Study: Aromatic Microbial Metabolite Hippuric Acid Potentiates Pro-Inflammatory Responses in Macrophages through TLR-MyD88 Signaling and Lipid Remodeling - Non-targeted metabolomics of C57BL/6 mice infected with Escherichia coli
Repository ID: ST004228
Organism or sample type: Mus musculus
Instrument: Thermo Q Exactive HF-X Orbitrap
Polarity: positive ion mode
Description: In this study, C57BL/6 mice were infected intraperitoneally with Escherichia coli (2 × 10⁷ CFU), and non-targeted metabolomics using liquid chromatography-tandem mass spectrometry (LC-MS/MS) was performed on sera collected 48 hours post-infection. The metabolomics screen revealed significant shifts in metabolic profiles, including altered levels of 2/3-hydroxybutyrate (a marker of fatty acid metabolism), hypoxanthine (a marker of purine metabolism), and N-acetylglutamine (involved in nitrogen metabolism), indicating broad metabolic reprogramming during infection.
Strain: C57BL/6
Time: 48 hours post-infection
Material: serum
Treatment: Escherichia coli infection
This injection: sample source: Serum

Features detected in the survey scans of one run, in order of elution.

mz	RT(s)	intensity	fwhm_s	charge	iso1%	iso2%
290.0876	669	2.8e5	8	-	-	-
135.1019	670	3.8e6	27	-	-	-
129.0186	670	3.8e6	6	-	-	-
215.0166	670	1.6e6	9	-	-	-
449.8822	670	3.7e5	17	-	-	-
332.0054	670	3.6e5	16	-	-	-
157.9889	670	3.4e5	22	-	-	-
289.9810	671	4.2e6	10	1	7	36
139.0030	671	2.8e6	11	-	-	-
331.0076	671	2.5e6	11	1	11	36
158.9611	671	2.1e6	25	-	-	-
714.6439	671	1.8e6	10	-	-	-
147.0292	671	1.6e6	11	-	-	-
307.0076	671	1.3e6	10	-	-	-
659.8259	671	1.3e6	6	-	-	-
659.7487	671	1.2e6	18	-	-	-
111.0080	671	1.2e6	10	-	-	-
424.9185	671	7.6e5	10	-	-	-
584.8200	671	7.3e5	13	1	21	53
714.3930	671	6.4e5	8	-	-	-
175.0243	671	6.3e5	12	-	-	-
157.0136	671	5.9e5	11	-	-	-
265.9810	671	5.5e5	10	-	-	-
256.0307	671	5.1e5	10	-	-	-
387.9485	671	3.5e5	7	-	-	-
52.5150	671	3.0e5	10	-	-	-
95.9969	671	2.8e5	12	-	-	-
188.1160	672	5.2e6	4	2	22	-
88.0760	672	4.5e6	53	-	-	-
168.9901	672	4.2e6	8	-	-	-
186.0167	672	1.5e6	9	-	-	-
193.0349	672	1.4e6	11	-	-	-
150.9795	672	7.3e5	9	-	-	-
290.9788	672	7.2e5	13	-	-	-
344.9542	672	6.9e5	7	-	-	-
408.8555	672	6.0e5	15	-	-	-
612.6959	672	5.7e5	9	-	-	-
612.8390	672	5.3e5	31	-	-	-
465.9452	672	4.0e5	11	-	-	-
52.5146	672	3.7e5	11	-	-	-
426.9142	672	3.6e5	13	-	-	-
192.0061	672	3.5e5	7	-	-	-
115.9644	672	2.8e5	13	-	-	-
158.9866	672	2.8e5	57	-	-	-
297.0573	673	5.0e5	12	-	-	-
59.0607	674	5.9e6	8	1	2	-
659.9803	674	7.3e5	10	-	-	-
176.9753	674	7.1e5	16	-	-	-
194.0025	674	3.5e5	17	-	-	-
245.9913	674	2.8e5	11	-	-	-
135.1019	675	3.9e6	6	-	-	-
528.9002	675	3.5e6	145	-	-	-
375.2244	675	1.2e6	9	1	16	-
612.7671	675	9.1e5	6	-	-	-
176.9671	675	8.8e5	16	-	-	-
369.9623	675	7.2e5	71	-	-	-
550.8695	675	6.2e5	90	-	-	-
176.9909	675	3.0e5	17	-	-	-
88.2325	675	2.9e5	101	-	-	-
193.9935	676	4.2e5	17	-	-	-
659.5172	676	3.9e5	25	-	-	-
60.0811	678	1.3e6	4	-	-	-
714.8937	679	1.2e6	6	-	-	-
659.6714	679	1.1e6	19	-	-	-
354.9399	679	7.3e5	89	-	-	-
714.4769	679	6.9e5	24	2	116	-
104.1147	679	6.4e5	3	-	-	-
104.1122	679	5.5e5	11	-	-	-
715.0608	679	4.5e5	7	-	-	-
113.1721	679	4.5e5	17	-	-	-
612.9820	679	4.1e5	13	-	-	-
113.1695	679	3.6e5	12	-	-	-
193.9942	679	3.6e5	7	-	-	-
105.1043	680	1.1e6	6	-	-	-
58.0655	681	1.9e6	7	-	-	-
98.9845	681	9.0e5	127	-	-	-
239.9675	681	6.0e5	55	-	-	-
659.5945	681	5.4e5	12	-	-	-
88.0760	682	4.8e6	11	-	-	-
59.0607	683	5.2e6	6	-	-	-
104.1053	683	3.7e6	7	-	-	-
104.1046	683	1.9e6	7	-	-	-
60.0811	683	1.9e6	7	-	-	-
104.0986	683	1.4e6	6	-	-	-
257.9782	683	4.3e5	47	-	-	-
206.6540	683	4.1e5	4	-	-	-
66.1156	683	3.9e5	9	-	-	-
64.1030	683	2.7e5	12	-	-	-
205.1552	684	1.7e6	16	1	8	-
112.1576	684	1.7e6	13	-	-	-
704.8644	684	1.1e6	67	-	-	-
69.1375	684	1.0e6	15	-	-	-
212.0908	684	8.4e5	21	-	-	-
536.8860	684	2.8e5	107	-	-	-
114.1608	685	7.4e5	15	-	-	-
113.1738	685	5.8e5	10	-	-	-
104.4168	685	4.2e5	8	-	-	-
210.0800	685	2.9e5	99	-	-	-
105.1043	687	1.8e6	9	-	-	-
612.9110	687	5.5e5	25	-	-	-
59.0733	687	4.9e5	13	-	-	-
103.7991	687	4.0e5	8	-	-	-
58.0655	688	2.1e6	10	-	-	-
115.1680	688	5.5e5	12	-	-	-
68.1297	688	3.0e5	17	-	-	-
66.1156	689	3.2e5	6	-	-	-
104.1110	690	8.5e5	6	-	-	-
104.1132	690	7.5e5	13	-	-	-
659.9036	690	6.6e5	11	-	-	-
330.0825	690	6.5e5	9	-	-	-
104.1011	690	5.9e5	11	-	-	-
338.3423	690	4.3e5	174	-	-	-
122.0716	690	3.2e5	16	-	-	-
104.0986	691	1.0e6	6	-	-	-
265.1122	691	7.6e5	19	-	-	-
176.9676	692	7.1e5	16	-	-	-
193.9942	692	3.8e5	34	-	-	-
193.9931	692	3.4e5	41	-	-	-
186.1606	693	4.3e5	60	-	-	-
314.9444	693	3.5e5	153	-	-	-
158.9611	694	1.5e6	55	-	-	-
132.1022	694	9.5e5	19	-	-	-
361.0704	694	3.2e5	6	-	-	-
59.0607	696	6.1e6	12	-	-	-
171.1132	698	4.7e6	80	-	-	-
170.0928	698	2.8e6	10	-	-	-
212.1015	698	6.8e5	55	-	-	-
276.1963	699	8.1e5	408	-	-	-
301.1528	699	3.8e5	10	-	-	-
122.0815	700	6.8e6	28	-	-	-
172.1336	700	2.5e6	69	-	-	-
175.1446	700	2.1e6	5	-	-	-
141.1138	700	1.9e6	196	-	-	-
61.0400	700	1.8e6	52	-	-	-
740.8880	700	3.9e5	6	-	-	-
74.0966	701	1.7e6	90	-	-	-
304.0490	701	5.9e5	9	-	-	-
308.0915	703	1.7e6	11	1	12	-
59.0607	706	5.5e6	14	-	-	-
175.1446	708	5.3e6	10	1	7	-
135.1019	708	5.1e6	38	-	-	-
172.1336	711	2.4e6	10	-	-	-
203.1507	712	3.2e6	5	-	-	-
62.0603	712	1.7e6	5	-	-	-
124.0872	712	7.6e5	17	-	-	-
170.0928	714	6.3e6	16	-	-	-
126.1029	714	2.4e6	9	-	-	-
195.1232	714	1.4e6	11	-	-	-
59.0607	715	5.1e6	7	-	-	-
304.0490	715	5.0e5	10	-	-	-
104.1073	716	2.3e6	11	-	-	-
214.6475	717	1.2e6	11	2	22	-
147.1132	717	7.9e5	14	-	-	-
194.0850	718	6.0e6	7	-	-	-
239.1395	718	3.5e6	5	-	-	-
179.1288	718	2.1e6	5	-	-	-
151.0969	718	1.7e6	15	-	-	-
185.1289	719	1.0e6	6	2	26	-
714.7271	719	3.3e5	11	-	-	-
172.1336	720	2.4e6	20	-	-	-
377.0655	720	3.0e5	10	-	-	-
109.0764	721	9.9e5	43	-	-	-
176.9775	721	3.4e5	47	-	-	-
369.2502	723	1.4e6	12	1	18	-
316.1281	723	3.0e5	15	2	38	-
185.1290	724	1.5e6	8	2	18	-
176.9752	724	7.5e5	8	-	-	-
194.0850	726	6.2e6	8	-	-	-
126.1029	726	3.8e6	18	-	-	-
162.1641	726	3.5e6	7	-	-	-
300.1923	726	2.9e5	19	-	-	-
273.1483	726	2.8e5	16	-	-	-
59.0607	727	5.3e6	11	-	-	-
162.1641	729	3.6e6	6	2	14	-
76.0759	729	2.8e5	18	-	-	-
130.0866	730	1.4e6	6	-	-	-
135.1019	733	5.5e6	15	-	-	-
552.8460	733	1.0e6	142	-	-	-
116.1073	733	7.8e5	19	-	-	-
126.1029	735	2.9e6	10	-	-	-
189.1539	735	5.2e5	8	-	-	-
714.5612	735	2.8e5	10	-	-	-
550.8821	736	7.9e5	134	-	-	-
192.1235	736	4.4e5	14	-	-	-
195.1231	737	1.2e6	11	-	-	-
189.1547	737	1.0e6	6	-	-	-
189.1666	737	7.1e5	10	-	-	-
189.1386	737	4.6e5	6	-	-	-
189.1760	737	2.8e5	11	-	-	-
156.0771	738	6.3e6	9	-	-	-
114.0917	738	6.0e6	40	-	-	-
122.0815	738	6.0e6	24	-	-	-
59.0607	738	5.6e6	10	-	-	-
84.0810	738	3.7e6	7	1	5	-
144.1386	738	8.6e5	12	-	-	-
194.0850	740	6.5e6	18	-	-	-
190.1573	740	1.3e6	12	1	11	-
58.0653	740	2.8e5	17	-	-	-
151.0969	741	1.7e6	171	-	-	-
176.9674	741	4.9e5	39	-	-	-
59.0607	742	6.0e6	24	-	-	-
189.1552	742	1.4e6	10	-	-	-
189.1641	742	1.1e6	16	-	-	-
728.8095	742	3.3e5	85	-	-	-
84.0810	743	3.6e6	8	-	-	-
126.1029	745	2.4e6	10	-	-	-
103.0869	745	5.9e5	14	-	-	-
124.0873	747	1.5e6	33	-	-	-
100.1124	747	2.9e5	30	-	-	-
194.0851	749	6.5e6	6	-	-	-
61.0400	749	1.8e6	26	-	-	-
86.0603	749	1.1e6	18	-	-	-
198.9537	750	3.1e6	98	-	-	-
132.1023	750	1.1e6	17	1	7	-
158.9611	750	1.1e6	75	-	-	-
195.1232	751	1.3e6	9	-	-	-
195.1232	755	1.2e6	12	-	-	-
194.0850	758	6.7e6	14	-	-	-
118.0866	758	6.3e6	82	-	-	-
239.1395	758	4.0e6	61	-	-	-
172.1336	758	2.5e6	17	-	-	-
191.1395	758	1.4e6	11	1	9	-
202.5917	758	1.3e6	18	2	20	-
404.1757	758	1.1e6	20	1	23	-
184.0908	758	4.4e5	16	-	-	-
172.0972	758	3.2e5	161	-	-	-
88.0760	759	5.3e6	59	-	-	-
109.1015	759	9.9e5	426	-	-	-
110.0716	760	4.4e6	17	-	-	-
124.0972	760	8.9e5	135	-	-	-
176.9671	764	5.6e5	9	-	-	-
118.0865	765	6.8e6	18	-	-	-
124.0873	765	1.4e6	20	-	-	-
86.0967	765	4.7e5	18	-	-	-
59.0607	770	6.0e6	8	-	-	-
116.0709	770	5.5e6	15	1	5	-
72.0810	770	1.7e6	33	-	-	-
115.0869	770	1.4e6	16	-	-	-
123.5946	771	2.0e6	6	-	-	-
152.1285	771	1.9e6	11	-	-	-
70.0654	771	2.9e5	16	-	-	-
135.1019	772	5.4e6	44	-	-	-
61.0400	772	1.8e6	49	-	-	-
149.0237	773	6.7e6	10	-	-	-
157.0805	773	2.6e6	23	-	-	-
195.1231	773	1.2e6	12	-	-	-
123.5945	775	2.5e6	9	-	-	-
161.1288	779	6.0e6	8	1	7	-
123.0556	780	4.1e5	20	-	-	-
152.1285	781	2.0e6	14	-	-	-
189.1350	781	9.6e5	14	-	-	-
212.0904	781	6.8e5	44	-	-	-
84.0810	781	3.9e5	15	-	-	-
212.1003	782	5.0e5	21	-	-	-
255.0979	782	3.6e5	16	-	-	-
94.0654	782	2.7e5	27	-	-	-
88.0759	785	5.3e6	11	-	-	-
59.0607	788	6.0e6	16	-	-	-
114.0917	788	5.3e6	33	-	-	-
172.1336	788	2.7e6	24	-	-	-
118.0866	790	6.4e6	32	-	-	-
176.9673	790	4.7e5	44	-	-	-
137.0683	790	3.5e5	17	-	-	-
387.9609	791	3.5e5	74	-	-	-
88.0760	795	5.1e6	16	-	-	-
152.1285	795	1.9e6	6	-	-	-
253.0234	796	6.0e5	86	-	-	-
198.9537	797	3.2e6	66	-	-	-
124.0972	797	9.0e5	101	-	-	-
135.1019	798	5.7e6	29	-	-	-
300.6899	798	6.8e5	12	2	35	-
212.0907	798	6.7e5	16	-	-	-
124.0873	801	4.1e5	16	-	-	-
152.1285	803	1.9e6	25	-	-	-
122.0815	806	6.2e6	3	-	-	-
130.0866	806	3.0e6	5	-	-	-
61.0400	806	1.9e6	38	-	-	-
212.0899	806	5.8e5	33	-	-	-
84.0810	807	3.5e6	5	-	-	-
170.0928	811	3.4e6	5	-	-	-
212.0993	811	1.5e6	6	-	-	-
212.1031	811	4.9e5	23	-	-	-
212.1046	811	3.0e5	16	-	-	-
147.1090	811	2.9e5	11	-	-	-
88.0759	812	5.0e6	7	-	-	-
239.1395	812	3.6e6	27	-	-	-
195.1232	812	1.2e6	35	-	-	-
157.0743	812	8.6e5	48	1	8	-
171.1132	813	4.6e6	42	-	-	-
214.0913	813	4.1e6	190	-	-	-
499.0416	813	2.0e6	16	-	-	-
53.0235	813	7.3e5	335	-	-	-
95.0607	813	6.2e5	72	-	-	-
345.0593	813	4.3e5	15	-	-	-
234.0776	813	3.6e5	17	-	-	-
93.0450	813	3.2e5	32	-	-	-
155.1274	814	3.6e6	3	-	-	-
118.0795	814	1.6e6	25	-	-	-
358.2011	814	1.3e6	11	1	16	-
129.1026	814	8.0e5	11	-	-	-
212.0902	815	6.7e5	35	-	-	-
148.1102	815	4.5e5	12	-	-	-
164.0851	815	3.6e5	29	-	-	-
155.1275	816	3.9e6	10	-	-	-
137.1038	816	1.1e6	10	-	-	-
212.0898	816	8.1e5	23	-	-	-
147.1098	816	6.4e5	8	-	-	-
90.0949	816	5.7e5	14	-	-	-
521.0236	816	3.9e5	12	-	-	-
124.0872	816	3.6e5	6	-	-	-
157.0805	817	5.6e6	5	-	-	-
160.0761	817	2.4e6	8	-	-	-
323.0772	817	1.2e6	14	-	-	-
675.0058	817	4.8e5	18	-	-	-
147.1173	817	3.1e5	11	-	-	-
88.0760	820	5.4e6	8	-	-	-
172.1336	820	2.4e6	9	-	-	-
149.0238	821	6.6e6	8	-	-	-
135.1019	821	5.6e6	20	-	-	-
214.0913	821	3.9e6	11	-	-	-
195.1232	821	1.2e6	11	-	-	-
255.0189	822	2.7e5	76	-	-	-
114.0917	823	5.4e6	42	-	-	-
59.0607	823	5.3e6	22	-	-	-
177.1027	828	1.4e6	38	-	-	-
124.0873	828	2.7e5	15	-	-	-
172.1336	829	2.7e6	8	-	-	-
152.1285	830	2.0e6	10	-	-	-
118.0866	832	6.3e6	9	-	-	-
165.0885	832	5.7e6	12	-	-	-
88.0760	832	5.4e6	11	-	-	-
171.1133	832	4.5e6	37	-	-	-
160.0761	832	3.6e6	15	1	10	-
185.1277	832	1.7e6	3	-	-	-
112.0872	832	7.9e5	65	-	-	-
160.0761	836	3.5e6	11	-	-	-
152.1285	838	2.1e6	10	-	-	-
254.9490	838	4.6e5	127	-	-	-
728.8089	838	3.3e5	95	-	-	-
149.0238	840	6.2e6	9	-	-	-
239.1395	840	3.7e6	32	-	-	-
550.8696	842	5.1e5	122	-	-	-
184.1244	844	9.4e5	15	-	-	-
176.1166	844	3.7e5	12	-	-	-
184.1307	844	3.1e5	12	-	-	-
156.0809	844	3.0e5	32	-	-	-
172.1337	845	2.4e6	7	-	-	-
135.1019	847	5.7e6	12	-	-	-
160.0761	847	2.6e6	7	-	-	-
118.0866	849	6.1e6	23	-	-	-
61.0400	849	1.8e6	9	-	-	-
195.1233	849	1.0e6	26	-	-	-
110.0716	850	6.1e6	9	-	-	-
152.1285	850	2.0e6	15	-	-	-
59.0607	851	5.6e6	12	-	-	-
61.0400	853	1.8e6	9	-	-	-
122.0815	856	6.4e6	10	-	-	-
149.0238	856	6.1e6	14	-	-	-
59.0607	856	5.7e6	5	-	-	-
165.0885	856	3.5e6	12	-	-	-
214.0914	856	3.2e6	53	-	-	-
172.1337	856	2.4e6	17	-	-	-
135.1020	857	5.4e6	6	-	-	-
152.1286	857	2.0e6	7	-	-	-
198.9537	858	3.4e6	28	-	-	-
704.8644	858	6.0e5	119	-	-	-
88.0760	859	5.1e6	7	-	-	-
120.1023	859	4.5e5	90	-	-	-
59.0607	861	6.1e6	5	-	-	-
135.1019	862	5.7e6	16	-	-	-
212.0898	862	5.9e5	31	-	-	-
198.9537	863	3.7e6	18	-	-	-
271.9756	865	2.7e5	126	-	-	-
194.0851	866	6.5e6	8	-	-	-
552.8459	867	1.0e6	124	1	6	-
59.0607	870	6.7e6	22	-	-	-
172.1336	870	2.4e6	12	-	-	-
194.0850	873	6.6e6	8	-	-	-
239.1395	873	3.7e6	16	-	-	-
149.0237	874	6.0e6	54	-	-	-
171.1132	874	4.3e6	18	-	-	-
114.0917	875	5.2e6	92	-	-	-
212.0900	875	6.0e5	22	-	-	-
176.9673	875	3.9e5	43	-	-	-
110.0716	876	3.6e6	7	-	-	-
214.9276	876	3.1e5	133	-	-	-
194.0850	880	6.5e6	8	-	-	-
118.0866	880	6.2e6	25	-	-	-
135.1019	880	5.9e6	76	-	-	-
171.1132	880	4.1e6	10	-	-	-
110.0716	883	3.0e6	32	-	-	-
152.1285	885	2.2e6	49	-	-	-
194.0850	889	6.7e6	10	-	-	-
59.0607	889	6.2e6	9	-	-	-
239.1395	889	3.9e6	32	-	-	-
172.1336	889	2.6e6	11	-	-	-
61.0400	890	1.8e6	14	-	-	-
198.9537	891	3.7e6	19	-	-	-
195.1232	892	8.9e5	73	-	-	-
176.9675	893	4.6e5	28	-	-	-
